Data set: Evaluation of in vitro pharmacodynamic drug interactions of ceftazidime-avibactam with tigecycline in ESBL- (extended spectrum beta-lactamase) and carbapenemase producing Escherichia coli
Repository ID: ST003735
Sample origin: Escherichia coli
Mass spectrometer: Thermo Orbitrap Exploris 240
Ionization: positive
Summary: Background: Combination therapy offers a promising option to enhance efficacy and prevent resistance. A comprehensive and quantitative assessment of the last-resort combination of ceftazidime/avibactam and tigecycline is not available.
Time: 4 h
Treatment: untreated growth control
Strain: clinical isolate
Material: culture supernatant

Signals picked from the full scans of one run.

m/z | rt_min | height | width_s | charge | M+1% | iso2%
191.154 | 0.95 | 2.9e6 | 10 | 1 | 16 | -
72.081 | 0.95 | 2.3e6 | 12 | - | - | -
259.165 | 0.95 | 1.6e6 | 11 | - | - | -
261.123 | 0.95 | 1.4e6 | 17 | 1 | 19 | -
213.123 | 0.95 | 1.2e6 | 20 | 1 | 19 | -
360.158 | 0.95 | 1.1e6 | 6 | - | - | -
321.181 | 0.95 | 1.1e6 | 9 | - | - | -
183.113 | 0.95 | 5.7e5 | 19 | - | - | -
243.134 | 0.97 | 4.1e6 | 6 | 1 | 14 | -
376.186 | 0.97 | 2.9e6 | 7 | 1 | 29 | -
485.260 | 0.97 | 2.3e6 | 4 | - | - | -
584.328 | 0.97 | 1.8e6 | 4 | 1 | 23 | 26
371.229 | 0.97 | 1.2e6 | 13 | - | - | -
340.186 | 0.97 | 1.1e6 | 6 | - | - | -
151.123 | 0.97 | 1.1e6 | 15 | - | - | -
328.187 | 0.97 | 8.1e5 | 7 | - | - | -
570.324 | 0.97 | 7.3e5 | 8 | - | - | -
261.127 | 0.97 | 5.8e5 | 11 | - | - | -
272.160 | 0.97 | 5.2e5 | 10 | - | - | -
782.538 | 0.99 | 3.1e6 | 6 | 1 | 40 | -
471.245 | 0.99 | 2.7e6 | 6 | 1 | 27 | -
428.295 | 0.99 | 1.4e6 | 6 | - | - | -
263.139 | 0.99 | 1.3e6 | 23 | - | - | -
449.273 | 0.99 | 1.2e6 | 7 | - | - | -
412.223 | 0.99 | 1.1e6 | 6 | - | - | -
756.522 | 0.99 | 9.8e5 | 8 | - | - | -
360.192 | 0.99 | 9.7e5 | 21 | 1 | 33 | -
247.111 | 0.99 | 9.4e5 | 16 | - | - | -
169.097 | 0.99 | 6.4e5 | 23 | - | - | -
189.102 | 0.99 | 6.3e5 | 5 | - | - | -
585.433 | 0.99 | 6.1e5 | 7 | - | - | -
804.519 | 0.99 | 5.3e5 | 6 | - | - | -
669.453 | 1.00 | 6.7e6 | 6 | 1 | 31 | -
588.432 | 1.00 | 5.7e6 | 5 | 1 | 31 | -
366.236 | 1.00 | 5.5e6 | 10 | 1 | 23 | -
683.469 | 1.00 | 4.1e6 | 5 | 1 | 39 | -
382.210 | 1.00 | 4.0e6 | 10 | 1 | 16 | 7
586.380 | 1.00 | 3.5e6 | 8 | 1 | 22 | -
181.097 | 1.00 | 2.8e6 | 16 | 1 | 9 | 76
376.223 | 1.00 | 2.4e6 | 6 | 1 | 24 | -
199.180 | 1.00 | 2.4e6 | 7 | - | - | -
364.220 | 1.00 | 2.2e6 | 9 | - | - | -
709.482 | 1.00 | 2.2e6 | 7 | 1 | 36 | -
414.279 | 1.00 | 2.1e6 | 6 | - | - | -
707.467 | 1.00 | 1.7e6 | 5 | 1 | 33 | -
505.301 | 1.00 | 1.6e6 | 5 | - | - | -
754.506 | 1.00 | 1.4e6 | 7 | 1 | 52 | -
780.521 | 1.00 | 1.4e6 | 5 | 1 | 39 | -
185.165 | 1.00 | 1.1e6 | 17 | - | - | -
316.129 | 1.00 | 1.0e6 | 8 | 1 | 35 | -
408.249 | 1.00 | 1.0e6 | 5 | - | - | -
477.247 | 1.00 | 9.7e5 | 13 | 1 | 22 | -
380.194 | 1.00 | 9.4e5 | 12 | - | - | -
620.365 | 1.00 | 9.1e5 | 6 | - | - | -
740.490 | 1.00 | 9.0e5 | 6 | 1 | 23 | -
345.251 | 1.00 | 8.6e5 | 6 | - | - | -
183.149 | 1.00 | 8.5e5 | 9 | - | - | -
211.108 | 1.00 | 7.4e5 | 19 | - | - | -
201.123 | 1.00 | 7.2e5 | 16 | - | - | -
295.111 | 1.00 | 7.2e5 | 5 | - | - | -
414.235 | 1.00 | 6.8e5 | 17 | - | - | -
378.238 | 1.00 | 6.7e5 | 5 | - | - | -
719.469 | 1.00 | 6.6e5 | 6 | - | - | -
228.417 | 1.00 | 6.5e5 | 11 | - | - | -
300.155 | 1.00 | 6.5e5 | 10 | - | - | -
703.439 | 1.00 | 6.3e5 | 5 | - | - | -
406.197 | 1.00 | 5.5e5 | 9 | - | - | -
675.464 | 1.00 | 5.3e5 | 8 | - | - | -
201.160 | 1.00 | 5.3e5 | 4 | - | - | -
586.417 | 1.00 | 5.2e5 | 6 | - | - | -
199.108 | 1.02 | 3.8e6 | 23 | - | - | -
510.328 | 1.02 | 3.7e6 | 7 | 1 | 34 | -
289.154 | 1.02 | 3.5e6 | 6 | 1 | 18 | -
659.470 | 1.02 | 3.5e6 | 11 | 1 | 40 | -
657.454 | 1.02 | 3.5e6 | 10 | 1 | 43 | -
655.438 | 1.02 | 3.5e6 | 6 | 1 | 33 | -
242.186 | 1.02 | 3.3e6 | 25 | - | - | -
461.273 | 1.02 | 2.6e6 | 11 | 1 | 27 | -
394.233 | 1.02 | 2.6e6 | 15 | 1 | 19 | -
360.213 | 1.02 | 2.5e6 | 14 | 1 | 19 | -
330.238 | 1.02 | 2.5e6 | 7 | 1 | 19 | -
532.310 | 1.02 | 1.6e6 | 7 | 1 | 28 | -
489.274 | 1.02 | 1.5e6 | 5 | 1 | 30 | -
693.451 | 1.02 | 1.4e6 | 6 | 1 | 45 | -
572.401 | 1.02 | 1.2e6 | 17 | 1 | 43 | -
445.302 | 1.02 | 1.0e6 | 6 | - | - | -
766.506 | 1.02 | 1.0e6 | 6 | 1 | 43 | -
171.149 | 1.02 | 1.0e6 | 18 | - | - | -
337.223 | 1.02 | 9.5e5 | 11 | - | - | -
378.213 | 1.02 | 8.6e5 | 19 | - | - | -
548.284 | 1.02 | 7.6e5 | 8 | - | - | -
556.333 | 1.02 | 6.6e5 | 7 | - | - | -
169.133 | 1.02 | 6.6e5 | 10 | - | - | -
622.416 | 1.02 | 6.3e5 | 5 | - | - | -
691.436 | 1.02 | 6.3e5 | 8 | - | - | -
574.417 | 1.02 | 6.1e5 | 7 | - | - | -
679.436 | 1.02 | 5.5e5 | 11 | - | - | -
643.438 | 1.03 | 3.9e6 | 9 | 1 | 32 | -
560.401 | 1.03 | 2.1e6 | 10 | 1 | 34 | -
350.205 | 1.03 | 2.0e6 | 14 | 1 | 23 | -
